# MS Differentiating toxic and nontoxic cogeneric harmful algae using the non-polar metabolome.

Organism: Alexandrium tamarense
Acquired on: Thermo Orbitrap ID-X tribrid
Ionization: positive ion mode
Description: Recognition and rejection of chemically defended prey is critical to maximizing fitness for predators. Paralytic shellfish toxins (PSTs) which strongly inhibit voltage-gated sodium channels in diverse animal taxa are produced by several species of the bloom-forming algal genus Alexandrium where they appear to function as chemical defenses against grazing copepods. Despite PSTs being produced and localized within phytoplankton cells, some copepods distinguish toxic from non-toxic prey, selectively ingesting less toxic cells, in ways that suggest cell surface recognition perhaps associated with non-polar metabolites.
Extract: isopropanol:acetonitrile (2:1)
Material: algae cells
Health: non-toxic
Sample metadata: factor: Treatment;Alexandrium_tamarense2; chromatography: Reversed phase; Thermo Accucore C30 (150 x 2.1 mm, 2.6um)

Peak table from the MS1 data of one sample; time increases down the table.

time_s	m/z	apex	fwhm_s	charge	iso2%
501	1868.504	7.6e5	4	1	-
501	828.744	6.7e5	5	1	-
501	834.755	1.1e6	8	1	-
502	953.757	2.0e6	4	1	23
502	1192.948	1.2e6	8	-	-
502	979.773	6.0e5	4	1	30
502	413.266	1.3e6	6	1	-
502	1242.964	7.4e5	9	1	-
502	1003.773	7.2e5	4	1	32
504	1090.901	7.0e5	14	-	-
504	1126.880	6.3e5	4	1	44
505	929.757	1.8e6	3	1	23
505	994.880	1.6e6	4	1	31
505	1008.895	8.9e5	4	1	27
505	1000.833	4.3e6	4	1	28
505	877.726	4.0e6	3	1	17
505	956.864	2.5e6	4	1	-
505	903.741	1.3e6	4	1	-
505	968.864	1.2e6	4	1	23
505	982.880	8.1e5	4	1	28
506	942.848	3.6e6	4	1	-
506	882.791	2.8e6	4	1	19
506	880.796	1.1e6	4	1	-
507	1677.491	1.0e6	4	1	-
507	876.802	1.5e6	4	-	-
507	1580.188	6.5e5	4	1	52
508	1658.447	1.8e6	6	1	59
508	852.793	9.8e5	4	1	38
508	173.448	8.2e5	4	-	-
508	1632.431	5.0e6	4	1	60
508	854.760	4.4e6	4	1	22
508	974.817	4.0e6	5	1	25
508	860.770	1.9e6	7	1	10
508	577.519	1.4e6	4	1	-
508	864.802	1.4e6	4	1	-
508	549.488	1.2e6	5	1	-
508	804.745	1.1e6	4	1	-
508	910.786	1.0e6	5	1	20
508	895.698	8.7e5	5	1	-
508	863.781	8.0e5	4	1	-
508	1213.032	7.2e5	6	1	-
508	828.744	6.6e5	4	1	-
509	878.817	2.6e6	4	1	-
509	523.472	1.7e6	4	1	-
510	850.786	4.8e6	4	1	17
510	1606.415	2.5e6	4	1	69
510	1575.444	1.4e6	4	1	76
510	1942.522	1.0e6	3	1	-
510	801.695	3.3e6	6	1	14
510	1024.833	1.5e6	5	1	30
510	858.791	1.3e6	4	1	21
510	1141.920	8.8e5	9	-	-
510	1218.964	6.4e5	10	1	-
510	843.684	6.0e5	7	-	-
511	908.807	3.4e6	4	1	22
511	916.797	2.7e6	5	1	21
511	882.840	1.5e6	4	1	-
511	173.449	6.7e5	5	-	-
512	1679.507	2.7e6	4	1	73
512	1684.462	1.1e6	5	1	68
512	877.796	3.3e6	4	-	-
512	902.817	2.1e6	4	1	-
512	1705.522	1.4e6	4	1	83
512	1731.536	7.7e5	3	1	89
513	972.802	3.7e6	4	1	-
513	1116.917	1.7e6	10	-	-
513	968.864	1.4e6	5	1	21
513	1036.869	1.1e6	4	1	35
513	1710.477	1.0e6	3	1	59
513	1052.880	8.1e5	4	1	26
513	930.849	7.1e5	4	1	-
513	869.700	6.2e5	7	1	-
514	982.880	9.1e5	4	1	-
515	1092.917	1.5e6	7	1	29
515	903.741	1.4e6	5	1	20
515	728.659	7.7e5	4	1	-
516	1117.920	1.1e6	12	-	-
516	1142.932	1.8e6	12	1	33
516	413.266	1.2e6	6	1	-
516	1147.888	7.0e5	7	1	-
517	1128.895	5.0e6	4	1	34
517	830.760	2.6e6	4	1	17
518	976.832	1.3e6	4	1	-
518	905.757	6.7e5	4	1	26
518	915.778	8.0e5	5	1	24
518	994.916	7.4e5	5	1	34
518	970.880	6.5e5	4	1	-
519	980.901	1.3e6	4	1	-
519	862.786	9.1e5	7	1	-
519	1705.523	7.9e5	4	1	70
519	686.645	6.2e5	4	1	-
519	1078.895	4.0e6	5	1	38
519	955.773	1.4e6	6	1	25
519	930.849	9.5e5	4	-	-
519	889.762	7.6e5	5	1	34
520	954.885	1.5e6	4	1	29
520	1020.896	1.3e6	4	1	40
520	968.901	8.3e5	5	1	26
521	836.771	3.6e6	5	1	18
521	1781.554	2.1e6	4	1	95
